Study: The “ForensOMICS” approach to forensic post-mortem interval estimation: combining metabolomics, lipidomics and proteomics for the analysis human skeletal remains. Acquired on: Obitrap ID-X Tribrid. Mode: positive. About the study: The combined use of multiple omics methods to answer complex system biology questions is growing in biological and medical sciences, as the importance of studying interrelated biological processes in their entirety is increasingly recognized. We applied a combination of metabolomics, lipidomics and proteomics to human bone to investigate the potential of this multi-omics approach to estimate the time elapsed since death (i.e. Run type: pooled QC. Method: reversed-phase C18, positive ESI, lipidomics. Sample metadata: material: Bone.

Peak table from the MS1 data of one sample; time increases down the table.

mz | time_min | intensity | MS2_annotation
880.7579 | 10.30 | 3.5e7 |
860.7320 | 10.30 | 7.5e6 |
885.7135 | 10.30 | 2.7e6 |
910.7962 | 10.34 | 4.0e6 |
881.7613 | 10.35 | 2.1e7 |
886.7475 | 10.35 | 1.0e7 | C55H100NO7+
908.7833 | 10.38 | 3.2e7 |
912.7625 | 10.38 | 9.5e6 |
911.7285 | 10.38 | 6.7e6 |
941.7962 | 10.38 | 4.0e6 |
838.7463 | 10.40 | 2.3e6 |
906.7735 | 10.41 | 1.3e8 | C55H104NO8+
934.8007 | 10.41 | 5.9e7 |
932.7890 | 10.42 | 1.3e8 |
960.8200 | 10.42 | 3.0e7 |
829.7265 | 10.45 | 2.6e6 |
933.7923 | 10.46 | 7.9e7 |
864.7624 | 10.46 | 1.9e7 |
632.6334 | 10.46 | 1.0e7 | C42H83NO3 [M+H-H2O]+
699.5947 | 10.46 | 9.6e6 |
937.7441 | 10.46 | 5.8e6 |
634.6475 | 10.46 | 4.1e6 |
710.6298 | 10.46 | 2.4e6 | TG 40:1, C43H80O6 [M+NH4]+
744.6524 | 10.46 | 2.4e6 |
650.6438 | 10.47 | 4.1e7 | Cer 42:1;O2, C42H83NO3 [M+H]+
855.7421 | 10.50 | 7.8e6 | C55H98O6 [M+H]+
664.6026 | 10.52 | 2.8e6 | CE 18:3, C45H74O2 [M+NH4]+
367.3365 | 10.52 | 1.2e7 |
369.3521 | 10.52 | 8.9e6 | C27H45+
647.5759 | 10.52 | 5.2e6 |
710.6431 | 10.53 | 8.0e6 |
736.6446 | 10.53 | 5.2e6 |
916.7945 | 10.55 | 5.6e7 | C57H106NO7+
890.7787 | 10.55 | 5.5e7 |
862.7479 | 10.55 | 1.1e7 | C53H100NO7+
1054.2950 | 10.55 | 7.6e6 |
762.6599 | 10.55 | 4.3e6 | TG 44:3, C47H84O6 [M+NH4]+
711.6467 | 10.55 | 4.1e6 |
895.7338 | 10.55 | 3.0e6 |
894.7752 | 10.55 | 2.9e6 |
944.8252 | 10.56 | 1.8e7 |
836.7323 | 10.56 | 4.9e6 |
921.7949 | 10.56 | 2.1e6 |
945.8290 | 10.61 | 1.2e7 |
871.7370 | 10.61 | 6.1e6 |
920.7882 | 10.61 | 2.7e6 |
788.6753 | 10.61 | 2.3e6 |
921.7486 | 10.63 | 2.8e6 |
663.5707 | 10.64 | 8.8e6 |
708.6283 | 10.64 | 6.5e6 |
897.7508 | 10.69 | 4.3e6 |
936.8172 | 10.69 | 2.9e7 |
882.7716 | 10.69 | 8.2e6 | C53H104NO8+
908.7894 | 10.70 | 5.7e7 | C55H106NO8+
913.7448 | 10.70 | 4.7e6 |
904.7942 | 10.70 | 2.3e6 |
888.7635 | 10.76 | 2.3e7 | C55H98O7 [M+NH4]+
942.8096 | 10.76 | 1.3e7 |
898.7547 | 10.76 | 2.8e6 |
914.7787 | 10.77 | 2.1e7 | C57H104NO7+
963.8391 | 10.77 | 1.2e7 |
934.8046 | 10.78 | 5.5e7 | C57H104O8 [M+NH4]+
939.7603 | 10.78 | 4.1e6 |
962.8354 | 10.81 | 1.9e7 |
1128.3125 | 10.85 | 5.5e6 |
892.7934 | 10.87 | 2.5e7 |
921.8275 | 10.87 | 9.3e6 |
920.8225 | 10.89 | 1.7e7 |
922.8306 | 10.89 | 2.7e6 |
946.8401 | 10.92 | 1.3e7 |
918.8091 | 10.95 | 3.2e7 |
712.6446 | 10.95 | 3.5e6 |
923.7640 | 10.95 | 3.0e6 |
738.6597 | 10.96 | 1.2e7 |
868.7581 | 10.96 | 3.6e6 |
767.6929 | 10.96 | 3.2e6 |
896.7882 | 10.96 | 2.8e6 |
922.8057 | 10.98 | 2.2e6 |
764.6751 | 10.99 | 2.4e7 |
792.7043 | 10.99 | 1.2e7 |
945.8288 | 10.99 | 8.2e6 |
866.7767 | 10.99 | 4.3e6 |
838.7474 | 10.99 | 2.4e6 |
864.7630 | 11.02 | 1.2e7 |
890.7787 | 11.03 | 1.9e7 | C55H100O7 [M+NH4]+
790.6906 | 11.03 | 1.8e7 | TG 46:3, C49H88O6 [M+NH4]+
818.7195 | 11.03 | 8.7e6 |
895.7341 | 11.07 | 2.3e6 |
817.7094 | 11.08 | 1.2e7 |
816.7061 | 11.11 | 1.9e7 |
944.8255 | 11.11 | 1.2e7 | C59H110NO7+
844.7356 | 11.11 | 9.1e6 |
921.7502 | 11.11 | 2.2e6 |
910.8044 | 11.15 | 2.8e6 |
842.7212 | 11.15 | 1.2e7 | TG 50:5, C53H92O6 [M+NH4]+
936.8204 | 11.15 | 1.0e7 |
964.8512 | 11.15 | 6.3e6 |
870.7506 | 11.15 | 6.0e6 |
868.7371 | 11.21 | 7.3e6 | TG 52:6, C55H94O6 [M+NH4]+
897.7682 | 11.24 | 2.4e6 |
894.7530 | 11.27 | 1.0e7 |
922.7810 | 11.27 | 5.2e6 |
804.7066 | 11.27 | 2.1e6 | TG 47:3, C50H90O6 [M+NH4]+
864.8003 | 11.27 | 2.1e6 |
948.8552 | 11.28 | 3.0e6 |
658.5095 | 11.34 | 4.5e6 |
663.4533 | 11.34 | 3.4e6 |
680.4792 | 11.34 | 2.5e6 |
876.7995 | 11.34 | 2.3e6 | TG 52:2, C55H102O6 [M+NH4]+
708.5106 | 11.34 | 2.2e6 |
740.6753 | 11.43 | 7.4e6 |
771.6458 | 11.43 | 2.3e6 |
766.6905 | 11.44 | 3.2e7 | TG 44:1, C47H88O6 [M+NH4]+
794.7173 | 11.44 | 1.9e7 |
797.6612 | 11.46 | 3.6e6 |
792.7060 | 11.49 | 7.3e7 |
892.7939 | 11.49 | 2.1e7 |
918.8097 | 11.49 | 1.7e7 | C57H104O7 [M+NH4]+
920.8234 | 11.49 | 1.4e7 |
946.8408 | 11.49 | 9.3e6 |
920.7676 | 11.49 | 2.6e6 |
818.7214 | 11.49 | 1.1e8 |
846.7489 | 11.49 | 3.5e7 |
823.6766 | 11.52 | 4.7e6 |
844.7367 | 11.55 | 8.3e7 | TG 50:4, C53H94O6 [M+NH4]+
873.7698 | 11.56 | 1.6e7 |
849.6918 | 11.56 | 4.2e6 |
872.7641 | 11.58 | 3.2e7 |
896.7682 | 11.66 | 9.7e7 | TG 54:6, C57H98O6 [M+NH4]+
870.7524 | 11.66 | 9.0e7 | TG 52:5, C55H96O6 [M+NH4]+
924.7986 | 11.66 | 3.0e7 |
901.7233 | 11.66 | 4.6e6 |
875.7076 | 11.66 | 4.2e6 | C55H96NaO6+
920.7679 | 11.67 | 3.8e6 |
780.7064 | 11.68 | 3.8e6 | TG 45:1, C48H90O6 [M+NH4]+
806.7220 | 11.73 | 8.8e6 | TG 47:2, C50H92O6 [M+NH4]+
833.7405 | 11.73 | 7.6e6 |
832.7373 | 11.75 | 1.3e7 | TG 49:3, C52H94O6 [M+NH4]+
860.7659 | 11.76 | 8.3e6 |
858.7525 | 11.80 | 1.4e7 | TG 51:4, C54H96O6 [M+NH4]+
886.7826 | 11.80 | 8.1e6 |
884.7679 | 11.81 | 6.1e6 |
912.7990 | 11.81 | 2.9e6 |
950.8136 | 11.85 | 8.1e6 |
948.7993 | 11.85 | 3.6e6 |
922.7837 | 11.86 | 1.6e7 | TG 56:7, C59H100O6 [M+NH4]+
824.7565 | 11.91 | 4.0e6 |
794.7218 | 11.92 | 9.7e7 |
768.7063 | 11.92 | 1.2e7 |
825.6924 | 11.92 | 4.9e6 | C51H94O6 [M+Na]+
799.6773 | 11.93 | 2.2e6 |
920.8251 | 11.94 | 2.7e6 | C57H110NO7+
820.7372 | 11.94 | 2.6e8 | TG 48:2, C51H94O6 [M+NH4]+
848.7616 | 11.95 | 8.7e7 |
876.7886 | 11.95 | 1.0e7 |
852.7108 | 11.95 | 4.0e6 |
846.7523 | 11.98 | 3.7e8 | TG 50:3, C53H96O6 [M+NH4]+
875.7826 | 11.98 | 3.4e7 |
851.7073 | 11.98 | 5.7e6 | C53H96O6 [M+Na]+
872.7678 | 12.01 | 4.1e8 |
898.7831 | 12.07 | 3.0e8 | TG 54:5, C57H100O6 [M+NH4]+
926.8137 | 12.07 | 3.7e7 |
877.7228 | 12.07 | 6.7e6 |
872.8688 | 12.07 | 2.4e6 |
903.7382 | 12.08 | 5.6e6 | C57H100O6 [M+Na]+
922.7828 | 12.10 | 6.8e6 |
904.7418 | 12.10 | 3.4e6 |
834.7530 | 12.17 | 3.0e7 | TG 49:2, C52H96O6 [M+NH4]+
808.7375 | 12.17 | 1.3e7 |
860.7684 | 12.23 | 6.6e7 | TG 51:3, C54H98O6 [M+NH4]+
888.7973 | 12.24 | 2.7e7 |
865.7237 | 12.24 | 3.6e6 | C54H98O6 [M+Na]+
886.7839 | 12.25 | 3.2e7 | TG 53:4, C56H100O6 [M+NH4]+
914.8148 | 12.25 | 1.1e7 |
950.8152 | 12.25 | 8.2e6 | TG 58:7, C61H104O6 [M+NH4]+
952.8295 | 12.25 | 9.7e6 |
978.8459 | 12.25 | 2.6e6 |
924.7996 | 12.28 | 2.8e7 | TG 56:6, C59H102O6 [M+NH4]+
953.8336 | 12.28 | 6.0e6 |
912.7994 | 12.28 | 2.2e6 | TG 55:5, C58H102O6 [M+NH4]+
903.7391 | 12.32 | 2.1e6 |
853.7230 | 12.38 | 5.0e6 | C53H98O6 [M+Na]+
878.8013 | 12.40 | 8.5e6 |
848.7679 | 12.41 | 4.2e8 | TG 50:2, C53H98O6 [M+NH4]+
822.7526 | 12.41 | 1.6e8 | TG 48:1, C51H96O6 [M+NH4]+
796.7370 | 12.41 | 9.0e6 | TG 46:0, C49H94O6 [M+NH4]+
874.7835 | 12.44 | 6.9e8 |
875.8880 | 12.44 | 2.8e6 |
882.1208 | 12.44 | 2.4e6 |
905.8232 | 12.44 | 2.3e6 |
901.8022 | 12.45 | 2.4e8 |
900.9041 | 12.45 | 2.5e6 |
874.6822 | 12.47 | 3.3e6 |
900.7988 | 12.49 | 3.7e8 |
902.8083 | 12.49 | 1.1e8 |
879.7385 | 12.50 | 5.9e6 |
906.7572 | 12.50 | 3.5e6 |
928.8292 | 12.51 | 3.1e7 |
929.8331 | 12.54 | 2.0e7 |
905.7539 | 12.54 | 5.1e6 |
952.8308 | 12.63 | 8.1e6 | TG 58:6, C61H106O6 [M+NH4]+
862.7840 | 12.64 | 8.5e7 | TG 51:2, C54H100O6 [M+NH4]+
888.7995 | 12.64 | 5.0e7 | TG 53:3, C56H102O6 [M+NH4]+
836.7685 | 12.64 | 3.2e7 | TG 49:1, C52H98O6 [M+NH4]+
890.8118 | 12.64 | 2.9e7 |
926.8151 | 12.64 | 2.1e7 | TG 56:5, C59H104O6 [M+NH4]+
917.8337 | 12.64 | 8.3e6 |
954.8441 | 12.64 | 5.8e6 |
867.7391 | 12.64 | 4.0e6 |
810.7531 | 12.65 | 2.1e6 |
916.8298 | 12.69 | 1.4e7 |
914.8150 | 12.69 | 7.3e6 | TG 55:4, C58H104O6 [M+NH4]+
893.7546 | 12.69 | 2.6e6 | C56H102O6 [M+Na]+
593.4411 | 12.73 | 2.1e6 |
905.8289 | 12.87 | 3.7e7 |
876.7991 | 12.88 | 6.4e8 | TG 52:2, C55H102O6 [M+NH4]+
881.7542 | 12.88 | 5.9e6 | C55H102O6 [M+Na]+
603.5340 | 12.88 | 2.9e6 | C39H71O4+
877.9035 | 12.88 | 2.9e6 |
907.8377 | 12.88 | 2.1e6 |
850.7834 | 12.90 | 1.7e8 |
902.8143 | 12.91 | 4.0e8 | TG 54:3, C57H104O6 [M+NH4]+
906.8336 | 12.91 | 9.9e6 |
824.7680 | 12.91 | 7.9e6 |
577.5183 | 12.91 | 2.7e6 | C37H69O4+
928.8294 | 12.92 | 1.6e7 | TG 56:4, C59H106O6 [M+NH4]+
882.7576 | 12.92 | 3.6e6 |
874.7832 | 12.97 | 3.3e6 | TG 52:3, C55H100O6 [M+NH4]+
930.8444 | 12.99 | 3.2e7 |
907.7690 | 12.99 | 6.5e6 | C57H104O6 [M+Na]+
858.7890 | 13.04 | 2.4e6 | C55H100O5 [M+NH4]+
944.8614 | 13.10 | 3.3e6 |
890.8150 | 13.11 | 4.1e7 | TG 53:2, C56H104O6 [M+NH4]+
918.8445 | 13.11 | 1.4e7 | TG 55:2, C58H108O6 [M+NH4]+
916.8306 | 13.11 | 1.1e7 | TG 55:3, C58H106O6 [M+NH4]+
954.8462 | 13.11 | 3.1e6 | TG 58:5, C61H108O6 [M+NH4]+
864.7994 | 13.12 | 1.9e7 | TG 51:1, C54H102O6 [M+NH4]+
895.7702 | 13.12 | 2.8e6 | C56H104O6 [M+Na]+
860.8046 | 13.19 | 4.5e6 | C55H106NO5+
834.7892 | 13.19 | 3.9e6 |
808.7739 | 13.19 | 2.8e6 | C51H98O5 [M+NH4]+
958.8768 | 13.31 | 9.6e6 |
935.8015 | 13.31 | 2.2e6 |
930.8462 | 13.32 | 4.7e7 |
932.8599 | 13.34 | 4.9e7 |
931.8493 | 13.34 | 2.9e7 |
909.7859 | 13.34 | 8.7e6 | C57H106O6 [M+Na]+
946.8764 | 13.34 | 2.4e6 |
956.8607 | 13.34 | 2.1e6 | TG 58:4, C61H110O6 [M+NH4]+
904.8309 | 13.35 | 2.8e8 | TG 54:2, C57H106O6 [M+NH4]+
880.8222 | 13.35 | 2.3e7 |
878.8154 | 13.38 | 1.2e8 | TG 52:1, C55H104O6 [M+NH4]+
852.7996 | 13.39 | 7.6e6 |
883.7706 | 13.40 | 3.4e6 | C55H104O6 [M+Na]+
860.8048 | 13.54 | 2.8e6 | C55H102O5 [M+NH4]+
886.8201 | 13.54 | 2.2e6 |
892.8307 | 13.59 | 3.8e6 | TG 53:1, C56H106O6 [M+NH4]+
918.8462 | 13.59 | 3.8e6 | TG 55:2, C58H108O6 [M+NH4]+
876.7978 | 13.62 | 9.0e6 | TG 52:2, C55H102O6 [M+NH4]+
902.8137 | 13.62 | 7.4e6 | TG 54:3, C57H104O6 [M+NH4]+
874.7830 | 13.62 | 7.3e6 |
900.7984 | 13.62 | 4.6e6 |
848.7674 | 13.62 | 3.7e6 | TG 50:2, C53H98O6 [M+NH4]+
872.7682 | 13.62 | 2.6e6 |
850.7814 | 13.62 | 2.5e6 |
862.8202 | 13.63 | 7.6e6 | TG O-52:2, C55H104O5 [M+NH4]+
890.8497 | 13.63 | 3.6e6 |
836.8047 | 13.66 | 6.0e6 | C53H106NO5+
864.8325 | 13.66 | 3.3e6 |
888.8354 | 13.66 | 3.2e6 | C57H110NO5+
876.7987 | 13.69 | 5.1e6 | TG 52:2, C55H102O6 [M+NH4]+
874.7838 | 13.69 | 4.4e6 |
902.8144 | 13.69 | 3.7e6 | TG 54:3, C57H104O6 [M+NH4]+
900.7991 | 13.69 | 2.7e6 |
848.7679 | 13.69 | 2.2e6 | TG 50:2, C53H98O6 [M+NH4]+
958.8780 | 13.78 | 2.8e6 | TG 58:3, C61H112O6 [M+NH4]+
932.8623 | 13.81 | 1.4e7 | TG 56:2, C59H110O6 [M+NH4]+
960.8923 | 13.81 | 4.3e6 | TG 58:2, C61H114O6 [M+NH4]+
906.8468 | 13.85 | 2.5e7 | TG 54:1, C57H108O6 [M+NH4]+
934.8751 | 13.85 | 9.6e6 |
880.8309 | 13.86 | 3.6e6 | TG 52:0, C55H106O6 [M+NH4]+
876.7987 | 14.03 | 6.4e6 | TG 52:2, C55H102O6 [M+NH4]+
874.7835 | 14.03 | 5.1e6 |
902.8143 | 14.03 | 4.7e6 | TG 54:3, C57H104O6 [M+NH4]+
900.7994 | 14.03 | 3.1e6 |
848.7680 | 14.03 | 2.2e6 | TG 50:2, C53H98O6 [M+NH4]+
890.8516 | 14.10 | 2.5e6 | C57H112NO5+
864.8361 | 14.12 | 2.8e6 | C55H110NO5+
874.7833 | 14.71 | 6.5e6 |
876.7978 | 14.71 | 5.7e6 | TG 52:2, C55H102O6 [M+NH4]+
902.8135 | 14.71 | 5.2e6 | TG 54:3, C57H104O6 [M+NH4]+
900.7986 | 14.71 | 3.9e6 |
848.7672 | 14.71 | 3.6e6 | TG 50:2, C53H98O6 [M+NH4]+
872.7680 | 14.71 | 2.6e6 |
874.7831 | 14.75 | 1.4e7 |
876.7974 | 14.75 | 1.2e7 | TG 52:2, C55H102O6 [M+NH4]+
902.8133 | 14.75 | 9.9e6 | TG 54:3, C57H104O6 [M+NH4]+
900.7984 | 14.75 | 8.1e6 |
848.7674 | 14.75 | 7.7e6 | TG 50:2, C53H98O6 [M+NH4]+
872.7680 | 14.75 | 5.5e6 |
846.7523 | 14.75 | 3.9e6 | TG 50:3, C53H96O6 [M+NH4]+
898.7833 | 14.75 | 3.1e6 | C55H105NNaO6+
822.7516 | 14.75 | 2.6e6 | TG 48:1, C51H96O6 [M+NH4]+
820.7372 | 14.75 | 2.3e6 | C51H94O6 [M+NH4]+
876.7979 | 14.89 | 1.2e7 | TG 52:2, C55H102O6 [M+NH4]+
874.7833 | 14.89 | 1.1e7 |
902.8138 | 14.89 | 9.8e6 | TG 54:3, C57H104O6 [M+NH4]+
900.7987 | 14.89 | 6.8e6 |
848.7674 | 14.89 | 5.2e6 | TG 50:2, C53H98O6 [M+NH4]+
872.7682 | 14.89 | 3.9e6 |
850.7815 | 14.89 | 3.0e6 |
846.7524 | 14.89 | 2.6e6 | TG 50:3, C53H96O6 [M+NH4]+
898.7831 | 14.89 | 2.1e6 | C55H105NNaO6+
